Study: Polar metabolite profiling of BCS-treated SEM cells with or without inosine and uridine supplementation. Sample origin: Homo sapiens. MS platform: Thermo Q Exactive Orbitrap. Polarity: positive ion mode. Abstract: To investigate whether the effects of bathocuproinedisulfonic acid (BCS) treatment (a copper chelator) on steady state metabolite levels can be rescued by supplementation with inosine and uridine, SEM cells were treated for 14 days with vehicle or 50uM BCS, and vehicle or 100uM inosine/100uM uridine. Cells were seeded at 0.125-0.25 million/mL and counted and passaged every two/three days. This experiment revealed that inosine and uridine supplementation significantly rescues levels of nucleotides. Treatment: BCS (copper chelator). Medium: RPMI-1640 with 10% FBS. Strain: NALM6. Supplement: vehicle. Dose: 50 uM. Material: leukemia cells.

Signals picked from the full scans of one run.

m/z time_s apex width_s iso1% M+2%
78.174 122 9.4e5 24 - -
740.521 122 9.3e5 49 - -
658.473 122 8.7e5 19 - -
772.618 122 8.2e5 29 - -
87.511 122 7.7e5 31 - -
686.430 122 7.6e5 16 - -
811.666 122 7.3e5 31 - -
538.520 122 7.0e5 19 - -
762.522 122 6.7e5 21 - -
878.604 122 6.7e5 19 - -
446.805 122 6.6e5 9 - -
771.605 122 6.3e5 15 - -
81.618 122 5.2e5 13 - -
746.526 123 1.1e6 23 - -
572.334 123 1.0e6 23 53 -
343.187 123 8.5e5 24 - -
743.498 123 7.2e5 25 - -
555.019 123 5.5e5 17 - -
342.190 124 1.0e6 22 - -
849.013 124 9.8e5 17 - -
875.575 124 9.8e5 22 - -
84.507 124 8.8e5 36 - -
720.587 125 1.1e6 24 - -
748.525 125 1.1e6 31 - -
717.938 125 1.0e6 22 - -
601.372 125 9.3e5 18 - -
254.211 125 7.6e5 11 - -
585.860 125 7.5e5 17 - -
412.746 125 6.7e5 19 - -
502.041 125 6.6e5 30 - -
839.631 125 5.9e5 28 - -
778.570 125 5.5e5 39 - -
115.075 125 5.3e5 19 - -
870.521 126 1.1e6 18 - -
586.697 126 1.1e6 31 - -
827.502 126 8.3e5 21 - -
272.222 126 6.9e5 10 - -
815.694 126 6.0e5 19 - -
531.325 128 8.7e5 19 - -
393.159 128 7.9e5 21 - -
315.122 128 7.4e5 16 - -
739.951 128 7.3e5 29 - -
454.284 128 7.1e5 23 70 -
761.963 128 6.7e5 24 - -
622.407 128 4.9e5 5 - -
423.275 129 1.1e6 22 - -
384.295 129 1.0e6 26 - -
828.516 129 8.8e5 22 - -
445.288 129 7.0e5 13 - -
913.539 129 7.0e5 22 - -
370.279 129 6.9e5 22 - -
771.568 129 6.2e5 55 - -
522.356 129 6.0e5 14 - -
525.375 129 5.9e5 24 - -
72.265 129 5.7e5 18 - -
74.711 129 5.5e5 19 - -
227.164 129 5.5e5 15 - -
337.101 129 5.4e5 9 - -
91.054 129 4.9e5 46 - -
77.157 129 4.9e5 16 - -
85.076 130 9.0e5 11 - -
956.561 130 8.0e5 18 - -
572.356 130 6.6e5 11 - -
587.031 130 5.8e5 15 - -
208.170 131 1.1e6 16 - -
309.126 131 9.2e5 14 - -
348.722 131 6.9e5 21 - -
352.132 131 5.8e5 17 - -
367.268 131 5.0e5 20 - -
295.211 132 1.1e6 18 - -
357.087 132 8.0e5 15 - -
72.041 132 7.5e5 17 - -
76.933 132 6.8e5 16 - -
225.196 132 6.5e5 17 - -
601.038 132 5.9e5 24 - -
332.149 132 5.3e5 10 - -
460.203 132 4.7e5 15 - -
184.170 133 7.8e5 13 - -
163.148 133 7.3e5 14 - -
211.169 133 6.1e5 29 - -
545.026 133 4.5e5 13 - -
166.159 135 7.1e5 11 - -
333.207 135 6.9e5 17 - -
209.154 135 5.4e5 43 - -
194.154 135 5.0e5 7 - -
541.333 136 9.1e5 17 - -
255.185 136 7.2e5 21 - -
243.099 136 6.7e5 13 - -
193.159 136 6.1e5 39 - -
276.195 136 6.0e5 60 - -
281.195 136 4.4e5 9 - -
175.148 136 3.6e5 11 - -
211.096 137 9.1e5 11 - -
201.160 137 8.3e5 10 - -
452.277 137 6.6e5 14 - -
192.138 137 5.7e5 13 - -
219.057 137 5.7e5 20 - -
348.064 137 4.8e5 9 - -
229.199 138 1.1e6 44 - -
402.233 138 7.9e5 7 - -
411.222 138 7.7e5 10 - -
163.133 138 7.1e5 15 - -
152.143 138 6.7e5 9 - -
170.154 138 6.5e5 10 - -
239.128 138 5.4e5 10 - -
797.622 138 5.3e5 33 - -
455.248 138 4.7e5 8 - -
135.117 138 4.3e5 8 - -
115.075 138 4.3e5 25 - -
237.169 139 1.0e6 10 - -
260.185 139 1.0e6 29 - -
367.196 139 9.1e5 9 - -
228.159 139 7.1e5 33 - -
327.201 139 5.6e5 16 - -
726.535 139 5.1e5 30 - -
200.165 139 5.0e5 25 - -
384.222 140 7.8e5 14 - -
358.207 140 6.5e5 14 - -
183.102 140 5.1e5 17 - -
895.570 140 3.9e5 15 - -
852.546 141 6.0e5 13 - -
224.164 141 4.2e5 23 - -
354.336 141 3.7e5 51 - -
760.509 141 2.9e5 5 - -
193.144 143 1.0e6 14 - -
287.232 143 4.1e5 12 - -
445.036 143 4.0e5 23 - -
202.180 143 3.0e5 21 - -
195.076 144 8.4e5 11 - -
818.604 144 3.7e5 23 - -
749.528 144 3.3e5 8 - -
172.133 145 6.3e5 40 - -
156.138 145 5.3e5 25 - -
323.170 145 3.9e5 8 - -
150.027 145 3.7e5 46 - -
180.102 146 5.2e5 18 - -
135.101 146 4.5e5 16 - -
764.556 146 3.9e5 23 - -
793.555 146 3.8e5 55 - -
204.123 146 3.1e5 9 - -
377.166 146 3.0e5 7 - -
559.701 146 2.6e5 13 - -
202.144 147 6.2e5 16 - -
123.080 147 4.3e5 35 - -
202.086 147 3.8e5 9 - -
194.081 148 8.6e5 13 - -
151.087 148 7.5e5 13 - -
219.113 148 4.4e5 13 - -
244.154 148 3.4e5 9 - -
136.112 148 3.3e5 47 - -
764.600 148 3.0e5 15 - -
196.097 149 1.1e6 12 - -
314.180 149 7.4e5 17 - -
366.075 149 4.9e5 13 - -
169.086 149 4.4e5 25 - -
538.520 149 4.1e5 35 - -
735.961 149 3.3e5 12 - -
246.170 149 3.1e5 32 - -
446.303 149 3.1e5 10 - -
369.351 149 2.8e5 7 - -
706.585 149 2.8e5 8 - -
192.159 151 1.1e6 13 - -
358.367 151 7.8e5 54 - -
205.086 151 5.5e5 66 - -
722.509 151 3.0e5 55 - -
212.149 152 5.4e5 13 - -
742.536 152 3.4e5 55 - -
447.996 152 3.3e5 17 - -
742.572 152 2.6e5 13 - -
87.399 153 8.2e5 8 - -
133.086 153 5.1e5 29 - -
523.079 153 4.8e5 20 - -
190.050 153 3.4e5 54 - -
186.112 153 3.2e5 15 - -
177.112 153 2.8e5 20 - -
648.628 153 2.6e5 49 - -
661.423 153 2.4e5 10 - -
513.654 154 4.2e5 13 - -
128.107 154 3.8e5 37 - -
330.336 154 3.7e5 33 - -
199.097 154 3.0e5 20 - -
469.293 154 3.0e5 13 - -
490.831 154 3.0e5 10 - -
119.085 154 2.8e5 33 - -
102.091 154 2.7e5 30 - -
81.618 154 2.2e5 12 - -
460.203 155 3.6e5 77 - -
754.568 155 3.6e5 22 - -
528.329 155 3.4e5 20 - -
253.128 156 8.5e5 20 - -
417.020 156 8.2e5 18 - -
152.107 156 3.8e5 22 - -
192.069 156 3.7e5 15 - -
543.006 156 2.9e5 15 - -
270.154 158 5.3e5 21 - -
153.091 158 4.9e5 25 - -
190.098 158 4.4e5 12 - -
498.979 158 3.4e5 9 - -
509.312 158 3.4e5 17 - -
163.148 158 2.6e5 18 - -
315.122 158 2.5e5 6 - -
401.262 159 4.4e5 16 - -
125.096 159 4.1e5 23 - -
172.097 159 3.0e5 18 - -
277.200 160 2.8e5 25 - -
310.110 160 2.2e5 17 - -
124.112 161 6.3e5 21 - -
174.112 161 4.1e5 37 - -
130.086 162 9.7e5 15 - -
168.123 162 9.1e5 13 - -
138.091 162 5.0e5 15 - -
89.060 162 4.6e5 29 - -
135.080 162 3.8e5 33 - -
144.066 162 3.6e5 24 - -
192.138 162 3.1e5 14 - -
541.333 162 2.9e5 14 - -
181.026 162 2.8e5 9 - -
147.092 162 2.5e5 24 - -
128.071 162 2.2e5 14 - -
214.144 162 2.2e5 21 - -
285.094 163 4.6e5 58 - -
104.070 163 3.4e5 25 - -
171.048 163 3.4e5 13 - -
337.102 163 2.4e5 15 - -
335.222 163 2.3e5 9 - -
270.103 164 4.9e5 43 - -
155.107 164 2.8e5 14 - -
296.098 164 2.5e5 9 - -
102.128 164 2.4e5 13 - -
332.331 164 1.9e5 14 - -
239.139 166 4.3e5 47 - -
110.024 166 3.6e5 15 - -
163.133 166 3.3e5 18 - -
820.620 166 2.3e5 20 - -
422.338 166 1.9e5 15 - -
100.076 167 2.9e5 10 - -
158.118 167 2.4e5 8 - -
395.399 168 2.6e5 18 - -
461.358 169 7.1e5 48 26 -
419.315 169 6.7e5 93 - -
294.054 169 6.4e5 30 - -
836.542 169 2.2e5 12 - -
208.154 169 2.2e5 13 - -
411.222 169 2.0e5 7 - -
256.092 170 9.0e5 15 - -
206.066 170 6.1e5 14 - -
574.042 170 2.5e5 25 - -
818.604 170 2.4e5 21 - -
367.196 170 2.4e5 7 - -
219.057 170 2.3e5 55 - -
774.634 171 2.5e5 41 - -
776.554 171 2.4e5 24 - -
203.175 172 6.0e5 18 - -
126.055 172 3.2e5 17 - -
548.504 172 2.5e5 31 - -
314.180 172 1.9e5 12 - -
247.088 174 1.9e5 8 - -
325.102 175 3.4e5 22 - -
839.631 175 2.8e5 22 - -
232.118 175 2.8e5 23 - -
791.624 175 2.6e5 33 - -
123.092 175 2.2e5 7 - -
764.556 175 2.1e5 15 - -
781.592 175 1.9e5 20 - -
878.876 176 9.7e5 11 30 -
87.399 176 6.4e5 36 - -
234.133 176 4.1e5 29 - -
243.099 176 3.1e5 14 - -
887.564 176 2.9e5 36 - -
778.006 176 2.5e5 10 - -
115.075 176 2.2e5 14 - -
81.618 176 1.9e5 28 - -
209.102 177 7.1e5 21 - -
156.102 177 5.7e5 26 - -
444.379 177 4.9e5 43 - -
698.455 177 4.1e5 24 - -
559.366 177 2.9e5 7 - -
139.075 177 2.9e5 23 - -
89.071 177 2.5e5 6 - -
918.596 177 2.3e5 28 - -
800.021 177 2.2e5 16 - -
534.357 177 2.2e5 6 - -
81.505 177 1.6e5 12 - -
830.540 178 4.2e5 10 - -
874.569 178 3.4e5 38 - -
488.358 178 2.6e5 63 - -
279.058 178 2.6e5 7 - -
438.378 178 2.6e5 21 - -
713.447 178 2.5e5 14 - -
631.915 178 2.4e5 6 - -
760.654 178 2.3e5 16 - -
490.329 178 2.2e5 17 - -
444.331 178 2.1e5 57 - -
721.592 178 2.0e5 13 - -
87.175 178 1.7e5 13 - -
159.113 178 1.5e5 9 - -
171.113 179 7.2e5 87 - -
313.102 179 4.9e5 15 - -
880.874 179 4.3e5 11 - -
411.944 179 4.3e5 44 - -
457.303 179 4.1e5 11 - -
691.433 179 3.5e5 21 - -
544.358 179 3.1e5 9 - -
188.092 179 2.7e5 15 - -
204.123 179 2.5e5 25 - -
721.505 179 2.4e5 36 - -
869.979 179 2.3e5 7 - -
355.112 179 2.3e5 38 - -
283.078 179 2.1e5 18 - -
749.529 179 1.8e5 6 - -
87.735 179 1.6e5 13 - -
240.069 181 8.0e5 23 - -
407.000 181 7.9e5 22 - -
505.982 181 6.2e5 8 - -
875.917 181 5.2e5 16 46 -
786.515 181 4.4e5 21 - -
482.905 181 3.5e5 22 - -
764.602 181 2.7e5 46 - -
838.557 181 2.6e5 17 - -
704.521 181 2.0e5 8 - -
428.951 182 3.6e5 37 - -
445.036 182 2.9e5 9 - -
446.221 182 2.8e5 16 - -
874.058 182 2.7e5 23 - -
748.615 182 2.6e5 49 - -
628.537 182 2.1e5 39 - -
119.090 182 2.0e5 9 - -
705.449 182 2.0e5 18 - -
449.968 183 8.6e5 45 21 -
846.903 183 7.0e5 16 38 -
403.305 183 3.9e5 66 - -
487.005 183 3.7e5 21 - -
139.050 183 3.6e5 26 - -
449.981 183 2.9e5 36 - -
180.175 183 1.9e5 20 - -
425.287 183 1.7e5 8 - -
354.120 184 9.7e5 47 - -
394.352 184 2.5e5 41 - -
446.004 185 4.9e5 32 - -
445.726 185 4.2e5 21 77 -
739.450 185 3.9e5 31 - -
71.939 185 3.7e5 26 - -
761.463 185 3.0e5 26 - -
121.040 185 2.6e5 16 - -
692.557 185 1.9e5 16 - -
343.188 185 1.7e5 8 - -
306.263 185 1.7e5 11 - -
422.338 185 1.6e5 8 - -
445.733 186 2.8e5 43 - -
377.166 186 2.8e5 71 - -
799.520 186 2.7e5 11 - -
825.487 186 2.7e5 21 - -
377.145 186 2.6e5 10 - -
749.474 186 2.5e5 18 - -
869.512 186 2.0e5 9 - -
314.180 186 1.9e5 11 - -
776.608 186 1.4e5 9 - -
84.620 187 5.1e5 5 - -
804.485 187 3.6e5 28 91 -
826.497 187 2.8e5 20 - -
240.086 187 2.7e5 22 - -
111.493 187 2.6e5 44 - -
873.555 187 2.6e5 33 - -
783.475 187 2.4e5 21 - -
521.337 187 2.3e5 24 - -
395.399 187 1.7e5 5 - -
120.066 187 1.6e5 5 - -
786.515 189 3.5e5 29 - -
139.087 189 3.5e5 11 - -
482.404 189 2.2e5 39 - -
133.076 189 1.8e5 14 - -
147.076 190 2.9e5 14 - -
631.915 190 2.3e5 7 - -
146.117 190 2.2e5 21 - -
820.619 190 2.0e5 8 - -
246.114 190 1.7e5 21 - -
137.071 191 4.4e5 14 - -
585.359 191 2.5e5 15 - -
399.748 191 2.2e5 23 - -
814.556 191 2.0e5 10 - -
735.461 191 1.8e5 8 93 -
782.473 192 5.3e5 28 - -
202.180 192 4.8e5 22 - -
532.384 192 3.4e5 99 - -
565.362 192 2.9e5 24 - -
496.303 192 2.5e5 24 - -
140.082 192 2.1e5 13 - -
445.936 193 3.6e5 46 - -
184.097 193 2.4e5 48 - -
477.309 193 2.2e5 46 - -
168.085 193 1.9e5 11 - -
896.070 193 1.4e5 9 - -
842.952 194 3.6e5 45 - -
215.066 194 1.7e5 25 - -
473.279 194 1.7e5 17 - -
675.541 194 1.7e5 9 - -
309.126 195 6.5e5 44 - -
784.488 195 1.7e5 16 - -
119.089 195 1.5e5 5 - -
140.071 195 1.3e5 7 - -
